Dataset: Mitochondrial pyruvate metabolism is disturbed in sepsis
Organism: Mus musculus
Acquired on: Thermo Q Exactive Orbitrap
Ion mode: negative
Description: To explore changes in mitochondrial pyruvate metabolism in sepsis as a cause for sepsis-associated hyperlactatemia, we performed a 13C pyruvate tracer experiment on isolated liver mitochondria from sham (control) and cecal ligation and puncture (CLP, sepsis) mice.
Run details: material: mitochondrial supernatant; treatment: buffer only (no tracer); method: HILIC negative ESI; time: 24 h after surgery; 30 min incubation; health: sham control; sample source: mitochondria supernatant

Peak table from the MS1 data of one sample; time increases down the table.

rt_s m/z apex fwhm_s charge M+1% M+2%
1909 354.263 5.2e5 17 - - -
1910 355.294 5.2e6 14 1 20 -
1910 634.577 7.4e5 9 1 45 -
1910 890.587 5.6e5 226 - - -
1910 651.604 5.4e5 7 1 38 -
1910 301.237 5.2e5 14 - - -
1910 337.234 4.8e5 16 - - -
1910 414.357 3.6e5 14 - - -
1910 463.353 3.3e5 22 - - -
1910 701.593 8.4e5 15 1 50 -
1911 511.473 2.3e6 11 - - -
1911 1012.788 6.7e5 12 1 61 29
1911 413.373 5.5e5 32 - - -
1911 587.507 1.9e6 14 1 45 9
1911 601.523 1.0e6 14 1 43 -
1911 365.235 4.3e5 13 - - -
1911 447.343 4.0e5 16 - - -
1911 740.522 3.1e5 206 - - -
1912 315.252 7.2e5 13 - - -
1913 841.576 7.8e5 254 - - -
1913 512.476 7.5e5 11 - - -
1914 554.417 3.3e5 19 - - -
1914 147.030 3.1e5 5 - - -
1915 341.279 3.2e5 12 - - -
1916 456.424 3.9e5 19 - - -
1916 440.348 4.7e5 16 - - -
1917 486.390 1.1e6 21 - - -
1917 147.030 3.8e5 3 - - -
1917 455.420 1.3e6 20 - - -
1917 213.074 6.0e5 260 - - -
1918 434.327 3.4e5 14 - - -
1919 147.030 3.4e5 4 - - -
1919 398.290 3.0e5 21 - - -
1920 425.337 1.3e6 18 1 31 -
1920 866.588 9.8e5 241 - - -
1920 328.284 6.1e5 13 - - -
1921 439.317 1.9e6 13 1 26 -
1922 568.506 7.4e5 11 1 34 -
1922 396.310 4.3e5 17 - - -
1922 817.577 7.6e6 254 - - -
1922 473.359 8.2e5 18 - - -
1922 598.516 3.2e5 86 - - -
1922 487.394 3.2e5 20 - - -
1923 840.573 1.5e6 263 - - -
1923 326.268 1.4e6 14 1 19 -
1923 481.400 1.4e6 16 - - -
1923 417.106 4.4e5 13 - - -
1923 509.432 4.0e5 32 - - -
1924 441.369 1.5e6 17 - - -
1924 439.353 3.4e5 21 - - -
1924 449.374 3.1e5 15 - - -
1924 147.030 3.0e5 3 - - -
1925 381.347 1.7e6 16 1 26 -
1925 426.368 4.3e5 23 - - -
1925 452.337 3.4e5 21 - - -
1925 399.096 1.3e6 13 1 23 17
1925 325.077 5.5e5 14 - - -
1925 492.380 3.9e5 36 - - -
1926 442.372 4.0e5 20 - - -
1926 867.592 5.9e5 235 - - -
1926 90.734 5.3e5 132 - - -
1926 482.404 4.5e5 14 - - -
1927 459.117 6.0e5 14 1 30 -
1928 427.353 5.8e5 32 1 29 -
1928 468.416 5.1e5 64 - - -
1928 558.401 4.7e5 13 - - -
1929 337.320 5.7e6 14 1 22 3
1929 212.070 6.4e5 14 - - -
1929 583.352 5.4e5 247 - - -
1930 281.247 7.9e6 15 1 20 -
1930 212.080 4.6e5 12 - - -
1930 147.030 3.2e5 6 - - -
1930 397.342 7.5e5 20 - - -
1931 130.944 8.5e6 6 - - -
1932 212.080 4.4e5 10 - - -
1932 321.253 4.1e5 17 - - -
1932 523.375 2.2e6 18 1 30 -
1932 539.370 1.1e6 21 - - -
1932 532.385 5.7e5 15 - - -
1932 499.330 4.7e5 18 - - -
1932 528.438 4.4e5 73 1 29 -
1933 75.009 1.6e6 28 - - -
1933 401.337 1.2e6 47 - - -
1934 540.373 3.5e5 17 - - -
1935 456.416 4.4e5 37 - - -
1936 509.359 3.0e5 25 - - -
1937 130.944 8.6e6 8 - - -
1937 314.268 3.4e5 14 - - -
1937 147.030 3.3e5 6 - - -
1937 420.358 3.0e5 16 - - -
1939 393.347 3.5e6 17 1 25 -
1939 531.474 5.9e5 21 - - -
1939 265.227 3.7e5 23 - - -
1940 453.368 1.3e6 50 1 25 -
1940 422.337 3.4e5 17 - - -
1942 147.030 3.3e5 5 - - -
1943 568.506 1.1e6 14 1 36 -
1944 212.070 6.8e5 17 - - -
1944 417.332 9.2e5 17 - - -
1945 492.416 3.9e5 17 - - -
1947 447.442 3.8e5 24 - - -
1948 470.440 3.6e5 13 - - -
1950 469.437 1.1e6 14 - - -
1950 536.443 6.9e5 13 1 35 -
1951 299.269 1.2e6 17 1 19 -
1951 458.403 3.1e6 17 1 15 -
1951 269.247 1.4e6 27 - - -
1951 443.384 1.1e6 18 - - -
1951 433.355 4.3e5 16 - - -
1952 325.320 9.2e5 17 1 23 -
1952 147.030 3.3e5 9 - - -
1952 212.080 4.6e5 4 - - -
1953 457.400 1.1e7 18 - - -
1954 473.395 5.2e5 25 1 33 -
1954 441.332 3.2e5 18 - - -
1955 455.420 2.2e6 16 1 27 -
1955 98.061 6.6e5 24 - - -
1956 506.378 1.8e6 205 - - -
1956 469.400 1.5e6 15 - - -
1956 514.459 6.2e5 41 1 31 -
1956 539.406 3.4e5 31 - - -
1956 891.591 3.1e5 234 - - -
1956 534.463 1.2e6 15 1 39 -
1956 329.198 1.0e6 16 1 25 -
1956 516.405 3.2e5 15 - - -
1958 130.944 7.5e6 15 - - -
1958 353.315 5.2e6 15 1 22 3
1959 470.404 4.6e5 14 - - -
1960 487.374 1.3e6 22 1 27 -
1961 147.030 3.3e5 10 - - -
1962 383.326 6.4e5 21 1 24 -
1962 539.370 3.7e5 18 - - -
1962 323.305 9.3e5 23 - - -
1962 515.343 3.3e5 23 - - -
1963 463.327 1.4e6 229 - - -
1963 433.387 3.2e5 18 - - -
1965 341.315 9.5e5 18 1 26 -
1965 454.353 4.5e5 28 - - -
1965 432.383 9.7e5 16 - - -
1965 394.331 7.7e5 15 1 26 -
1966 482.432 3.4e5 47 - - -
1966 147.030 3.1e5 6 - - -
1967 87.046 3.6e5 10 - - -
1967 464.331 3.2e5 199 - - -
1968 803.562 3.0e5 186 - - -
1970 513.346 9.7e5 24 - - -
1971 455.384 8.6e6 19 1 28 4
1971 553.385 2.9e6 24 1 31 6
1971 537.390 5.1e6 23 1 36 -
1971 820.596 4.7e5 220 - - -
1973 75.009 1.6e6 41 - - -
1973 335.268 1.4e6 27 1 22 -
1973 130.944 7.9e6 12 - - -
1973 395.363 7.4e6 16 1 26 -
1973 378.336 1.2e6 18 1 28 -
1973 415.352 4.5e5 36 - - -
1973 514.350 3.2e5 21 - - -
1974 431.340 7.7e5 14 1 24 31
1974 212.081 4.8e5 5 - - -
1974 438.358 3.5e6 18 1 25 -
1977 842.589 3.0e6 244 1 58 -
1977 507.371 3.7e5 131 - - -
1979 465.405 5.1e5 17 1 32 -
1980 568.506 6.7e5 14 - - -
1982 279.243 1.5e6 34 1 19 -
1982 403.305 3.3e5 117 - - -
1983 445.353 1.5e6 130 1 25 -
1984 130.944 7.2e6 9 - - -
1984 345.281 3.3e6 211 - - -
1984 424.389 1.1e6 21 1 29 -
1984 527.406 4.0e5 20 1 34 -
1984 147.030 3.1e5 8 - - -
1985 469.437 2.0e6 17 1 30 -
1985 484.411 3.9e5 20 - - -
1985 480.453 3.2e5 25 - - -
1989 346.284 6.3e5 100 - - -
1991 411.358 4.2e5 18 - - -
1991 130.944 6.6e6 4 - - -
1991 471.379 4.8e5 18 - - -
1991 523.411 3.6e5 84 - - -
1991 147.030 3.3e5 9 - - -
1992 492.405 9.2e5 16 - - -
1992 213.078 8.5e6 312 - - -
1994 526.458 1.1e6 43 - - -
1994 210.059 4.1e5 274 - - -
1995 493.408 3.1e5 19 - - -
1995 505.374 5.9e6 222 - - -
1995 830.589 5.1e5 198 - - -
1995 743.541 3.3e5 147 - - -
1996 212.070 6.6e5 41 - - -
1997 697.438 5.5e5 150 - - -
1998 615.539 6.0e5 18 - - -
1998 466.437 5.2e5 20 1 35 -
1999 99.009 6.8e5 50 - - -
1999 329.268 4.0e5 16 - - -
1999 516.405 3.4e5 16 - - -
1999 567.536 3.2e5 13 - - -
2000 309.289 5.5e5 29 1 26 -
2000 463.389 4.3e5 51 - - -
2000 629.554 3.9e5 17 - - -
